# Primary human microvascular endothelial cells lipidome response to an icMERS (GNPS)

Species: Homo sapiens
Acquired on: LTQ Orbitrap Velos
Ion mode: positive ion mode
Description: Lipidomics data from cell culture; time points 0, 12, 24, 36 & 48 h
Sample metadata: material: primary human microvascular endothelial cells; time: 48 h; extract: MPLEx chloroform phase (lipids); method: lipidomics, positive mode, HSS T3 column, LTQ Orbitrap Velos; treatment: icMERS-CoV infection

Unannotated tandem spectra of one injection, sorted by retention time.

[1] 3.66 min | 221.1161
99.052|740
123.148|76
125.143|31
133.154|87
137.126|35
147.098|53
149.085|172
151.161|64
161.120|116
163.106|145
165.017|331
175.113|106
177.199|61
179.088|239
193.131|179
203.100|999

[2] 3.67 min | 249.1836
123.130|32
127.123|164
135.087|181
149.085|336
151.172|54
163.129|56
175.157|242
177.110|55
179.178|110
189.137|112
191.218|66
193.168|120
203.146|154
205.171|34
207.123|38
221.168|164
231.195|999

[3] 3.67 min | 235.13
95.049|39
113.059|708
119.049|40
123.080|58
135.080|91
137.096|33
149.059|130
149.095|30
151.075|72
161.096|51
163.112|33
165.091|48
167.070|207
175.111|98
175.147|30
177.091|46
177.127|74
179.070|96
179.105|36
189.090|67
189.127|139
189.164|30
193.121|54
193.158|42
217.085|272
217.122|369
217.158|89
235.132|999

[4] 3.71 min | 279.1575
89.029|518
137.175|30
145.045|999
149.083|154
150.130|153
151.000|278
205.144|363
206.093|864
207.014|175
220.159|64
222.181|30
224.163|37
244.234|31
245.307|38
248.109|34
261.229|56
262.221|505
263.128|801

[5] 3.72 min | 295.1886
95.066|37
99.126|55
109.123|44
121.150|32
123.120|166
125.159|33
135.106|49
137.126|94
149.153|226
157.069|70
159.202|82
165.183|42
167.196|45
177.139|107
179.215|120
193.224|39
195.099|46
211.228|52
219.114|51
221.206|101
235.290|61
237.223|85
239.287|50
241.259|32
249.277|61
259.250|170
277.199|999
278.158|54

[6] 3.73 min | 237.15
109.095|34
115.018|50
119.113|49
121.071|67
123.084|55
137.052|30
149.030|45
161.180|41
163.167|49
167.149|140
177.102|100
179.086|186
181.125|50
191.100|82
193.138|58
195.090|63
209.169|92
219.131|999

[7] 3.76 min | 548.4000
156.138|52
171.149|999
172.152|701
173.128|50
173.157|142
173.162|137
376.258|64
377.262|128

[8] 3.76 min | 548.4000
154.143|38
156.205|37
171.172|999
172.156|774
173.181|500
376.330|178
377.310|237
393.340|58
530.530|40
531.408|256
548.404|39

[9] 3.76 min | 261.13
123.091|35
139.116|129
149.101|185
155.140|31
161.130|46
163.163|68
173.209|44
175.174|49
177.225|63
185.215|91
189.198|54
201.159|143
203.147|194
205.148|188
215.153|381
217.151|126
219.137|186
225.100|52
229.204|79
231.140|43
233.230|277
242.283|32
243.172|999
244.172|139

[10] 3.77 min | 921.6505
122.954|92
236.272|106
240.220|106
241.736|87
272.122|107
277.342|91
283.017|134
294.810|98
373.816|94
427.901|101
496.293|110
639.551|86
709.248|117
721.735|136
742.400|107
785.410|999

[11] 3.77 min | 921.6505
283.088|108
533.288|56
535.317|56
545.446|75
546.401|253
631.492|51
647.723|51
649.610|76
661.562|367
662.544|237
724.120|58
736.733|112
760.263|78
785.451|999
786.565|245
804.442|56
807.634|53
854.550|65
855.896|50
863.714|77
865.343|54
877.642|75
885.812|75
886.905|78
889.688|97
903.641|160
904.677|313
905.728|67

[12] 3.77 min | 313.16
95.046|31
123.041|162
137.057|52
138.065|127
181.083|901
183.062|501
195.099|141
197.078|53
197.114|35
239.125|41
253.141|27
255.120|169
255.157|33
283.115|38
313.161|999

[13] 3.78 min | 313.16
123.065|145
137.026|205
138.159|53
167.126|44
181.108|999
183.086|382
195.119|530
197.101|151
205.167|39
225.184|80
237.147|47
239.159|163
253.281|137
255.160|685
257.243|33
267.237|36
277.329|52
281.231|134
283.142|38
295.228|245

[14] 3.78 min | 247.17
125.059|13
125.096|31
135.080|44
147.080|20
149.059|115
149.096|48
151.075|15
159.080|13
161.096|19
163.075|19
163.111|41
173.096|28
173.132|14
175.111|25
177.090|72
187.111|36
189.091|12
189.127|41
191.106|330
201.127|90
203.142|17
205.122|25
215.089|55
219.137|60
219.173|16
229.122|30
229.158|103
247.168|999

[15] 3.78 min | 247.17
125.072|97
135.166|90
149.175|137
151.114|39
163.159|56
173.126|80
177.130|166
187.204|77
189.136|194
201.124|189
203.171|89
205.203|110
215.272|45
219.153|293
229.189|999
230.176|56

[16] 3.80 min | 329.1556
123.041|118
137.015|243
138.019|48
139.077|99
165.076|57
181.074|206
183.034|246
195.092|133
197.097|570
211.173|97
213.058|30
237.200|42
239.125|51
246.991|62
251.057|74
252.988|117
255.101|999
269.191|183
311.111|118

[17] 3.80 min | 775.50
398.240|583
399.243|999
400.246|568

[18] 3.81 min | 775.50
398.352|621
399.286|999
400.227|582

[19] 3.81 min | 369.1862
105.116|209
123.038|153
137.075|153
177.082|210
179.060|158
181.079|189
183.063|181
193.043|121
195.109|148
197.126|350
221.159|150
223.169|146
235.133|261
237.100|530
239.086|81
249.128|127
251.194|141
253.062|102
255.197|103
277.154|99
281.133|85
287.123|234
295.101|708
309.191|999
311.163|120
313.109|164
337.133|122
351.180|196

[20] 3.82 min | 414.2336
181.169|78
182.992|77
195.130|88
197.025|85
207.112|76
221.222|98
223.108|84
237.174|104
239.143|95
255.207|181
281.202|243
282.212|85
295.241|236
296.137|104
297.222|114
325.318|123
332.163|74
339.228|215
340.356|134
353.259|314
354.192|302
355.285|244
356.206|434
357.215|147
382.219|74
395.370|79
396.316|483
397.253|999

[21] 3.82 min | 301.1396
122.123|15
123.041|23
123.116|23
139.073|22
140.142|30
141.873|12
149.059|32
164.919|49
189.009|14
195.099|14
211.095|17
213.108|31
219.097|16
269.135|42
287.268|17
301.144|999

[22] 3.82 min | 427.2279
123.014|116
137.031|189
177.192|236
181.081|222
183.090|126
193.104|200
195.076|332
197.131|175
221.130|178
223.086|131
235.137|633
237.137|192
251.114|142
255.108|547
279.254|216
293.170|297
295.154|663
307.256|136
309.172|122
311.178|128
335.269|177
339.207|116
345.169|145
353.236|712
367.261|999
395.315|131
409.265|159
410.218|246

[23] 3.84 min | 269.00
104.992|999
181.083|70
186.995|289

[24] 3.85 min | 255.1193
113.103|36
123.044|586
137.040|462
138.073|125
140.159|46
153.116|32
172.979|66
179.218|33
181.125|999
183.138|38
187.000|132
191.189|36
195.227|327
197.080|157
209.146|96
219.201|57
223.112|89
227.223|31
237.208|640
238.105|37

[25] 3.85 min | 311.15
123.041|141
137.057|42
138.065|30
139.073|40
151.073|19
165.088|32
167.104|18
169.046|21
177.088|29
179.067|51
179.104|34
181.083|255
183.062|27
193.083|71
195.099|47
195.137|25
221.114|37
223.094|27
223.130|53
237.109|125
237.145|36
251.125|87
251.161|64
253.104|53
253.140|69
279.157|24
293.136|31
311.146|999

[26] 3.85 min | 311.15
123.009|397
137.059|233
138.081|100
139.078|204
153.135|84
165.137|99
177.176|191
179.081|237
181.055|759
183.053|98
193.101|312
195.071|349
197.128|104
209.111|83
211.187|165
221.150|112
223.147|261
229.106|108
237.128|647
239.084|104
241.085|94
251.107|999
253.089|470
255.170|84
265.137|93
275.244|80
279.197|186
293.138|630

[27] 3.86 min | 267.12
105.034|79
119.129|72
121.108|152
123.121|195
127.165|67
137.134|76
139.058|83
147.128|58
151.142|55
153.147|61
165.137|63
167.095|68
169.120|136
179.066|439
181.086|55
185.097|77
189.221|58
193.105|527
197.120|124
207.071|231
209.082|715
211.142|48
221.238|201
225.240|76
231.247|265
235.196|189
249.130|999
250.114|57

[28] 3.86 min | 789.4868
398.240|999
414.235|582

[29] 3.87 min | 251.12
123.041|34
123.080|65
149.059|93
163.109|55
178.086|46
193.083|999
205.121|82
233.116|237
233.153|56

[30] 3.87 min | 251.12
123.105|177
149.069|42
163.145|43
175.088|61
177.170|42
181.157|37
191.142|115
193.177|507
195.150|70
205.232|118
209.087|96
215.179|65
219.089|40
233.102|999

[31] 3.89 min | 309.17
115.039|27
123.041|34
137.057|10
144.984|8
164.920|51
166.916|39
167.067|10
179.067|26
181.083|20
193.083|61
193.121|9
195.137|9
203.105|8
207.101|18
208.117|11
221.116|138
221.150|15
235.095|8
235.130|52
249.109|14
249.145|31
251.089|22
251.125|71
253.143|118
277.139|9
277.177|19
291.157|20
309.167|999

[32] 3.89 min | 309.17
123.039|188
137.101|107
153.101|54
165.188|72
177.210|49
179.149|213
181.178|134
183.062|54
193.167|359
195.089|143
207.157|181
208.180|49
209.118|84
221.119|934
223.202|50
225.125|70
226.990|215
231.145|52
235.138|466
237.062|79
239.226|51
249.145|923
251.133|624
253.147|999
263.209|209
273.277|85
277.168|460
291.206|810

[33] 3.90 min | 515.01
104.992|275
123.041|57
140.143|105
164.920|47
181.083|37
186.995|999
193.083|33
195.099|47
251.125|31
253.140|35
255.119|41
268.998|837
309.168|36
383.203|30

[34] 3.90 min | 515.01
140.101|62
253.201|30
269.011|61
309.153|43
311.184|43
350.941|110
367.196|33
383.241|70
385.290|34
427.272|49
432.963|999
441.299|93
454.363|32
455.345|110
483.361|34
497.381|75

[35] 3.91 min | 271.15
83.046|49
123.114|190
125.159|90
136.999|208
138.178|115
139.140|456
155.149|64
171.191|75
181.111|99
183.050|201
187.115|30
189.133|100
195.191|52
197.069|999
211.127|157
215.232|34
225.229|126
235.127|107
237.215|37
239.247|142
243.142|68
253.255|394
254.175|119
256.318|43

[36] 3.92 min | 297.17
123.041|38
151.072|80
165.088|238
179.104|54
181.083|139
183.063|68
195.098|945
196.096|51
209.079|31
223.130|59
227.125|999
239.124|33
279.231|56
297.166|800

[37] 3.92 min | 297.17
123.057|38
165.077|108
179.128|161
181.137|108
183.177|41
195.099|198
196.136|163
209.173|46
223.152|88
227.122|999
237.237|88
239.271|76
251.234|33
253.211|42
261.249|65
265.209|55
279.227|420

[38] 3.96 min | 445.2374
123.057|91
137.007|118
139.090|72
181.032|263
195.117|494
197.075|121
237.066|115
239.119|171
253.122|606
255.149|264
267.196|66
269.228|73
297.173|129
311.171|358
313.174|576
327.289|95
329.195|159
333.001|129
353.334|73
357.214|68
363.179|73
371.182|999
385.257|603
413.225|92
415.143|71
427.404|191
429.034|570
436.798|156

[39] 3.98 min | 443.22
123.041|323
133.086|120
137.057|150
164.920|257
177.088|128
179.104|133
181.083|275
183.062|139
195.099|212
197.079|223
197.114|81
211.094|81
223.093|82
235.129|108
237.109|241
251.125|118
253.140|144
255.120|342
255.156|94
295.150|173
306.851|133
311.146|159
311.183|152
313.160|92
353.193|80
369.191|178
383.238|112
443.224|999

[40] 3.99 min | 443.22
123.046|204
137.119|152
171.140|153
177.186|177
181.127|157
195.117|310
197.102|258
211.154|142
237.175|482
251.100|351
253.153|336
255.179|602
271.209|170
295.165|356
306.944|220
309.184|173
311.117|604
313.111|307
325.263|142
355.249|150
369.280|815
383.195|999
385.265|169
411.229|198
425.239|670
434.717|726
435.372|197
443.216|368

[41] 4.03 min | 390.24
223.125|37
306.207|999
307.169|171
362.255|51
372.322|32

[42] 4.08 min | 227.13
127.162|50
139.116|70
141.184|39
153.141|87
163.170|87
165.156|79
167.134|101
169.107|739
181.222|159
191.169|291
195.180|61
197.188|45
199.129|31
209.153|999
210.263|103

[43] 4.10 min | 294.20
148.017|74
153.825|76
182.925|74
203.107|153
207.055|84
210.132|106
218.195|77
221.117|386
236.964|103
238.142|224
264.993|999
266.974|200
276.194|83

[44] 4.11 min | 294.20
123.150|30
210.262|51
221.064|704
234.246|36
235.142|39
237.218|53
238.189|92
262.239|35
266.247|35
276.269|311
277.167|999

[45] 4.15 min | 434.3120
116.136|42
141.175|42
153.162|58
155.181|46
157.138|56
158.174|40
165.166|51
171.168|46
210.978|42
303.089|79
321.211|66
322.949|201
325.125|77
329.068|47
333.277|52
344.150|40
350.346|80
374.070|78
376.306|999
377.172|52
381.679|95
389.242|477
390.297|76
399.209|94
416.288|328
417.292|433
425.246|61
426.349|75

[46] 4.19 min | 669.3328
295.246|956
340.071|208
618.576|41
625.231|34
651.061|96
652.260|999

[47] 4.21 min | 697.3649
305.336|149
322.368|48
340.047|253
614.418|39
680.255|999

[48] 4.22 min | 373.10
133.916|33
221.265|37
266.999|116
268.996|468
283.047|54
285.010|211
286.010|118
287.006|999
301.058|66
357.067|662

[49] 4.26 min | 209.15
56.985|37
113.137|62
123.009|190
125.109|33
127.142|34
133.134|59
139.180|140
149.066|196
151.161|169
153.095|170
163.178|199
167.091|196
181.195|338
191.122|999

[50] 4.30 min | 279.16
149.017|172
205.043|999
221.217|66
243.269|53
261.144|267

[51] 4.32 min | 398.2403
143.140|81
160.090|511
198.228|51
215.130|53
257.059|131
267.094|83
286.262|82
295.097|49
297.330|67
299.166|54
300.225|49
324.266|69
338.370|84
339.320|149
340.271|999
341.196|72
351.325|61
352.296|56
353.302|120
355.280|126
363.240|107
366.322|326
367.665|68
376.427|60
380.198|955
381.320|799
382.101|50
390.319|239
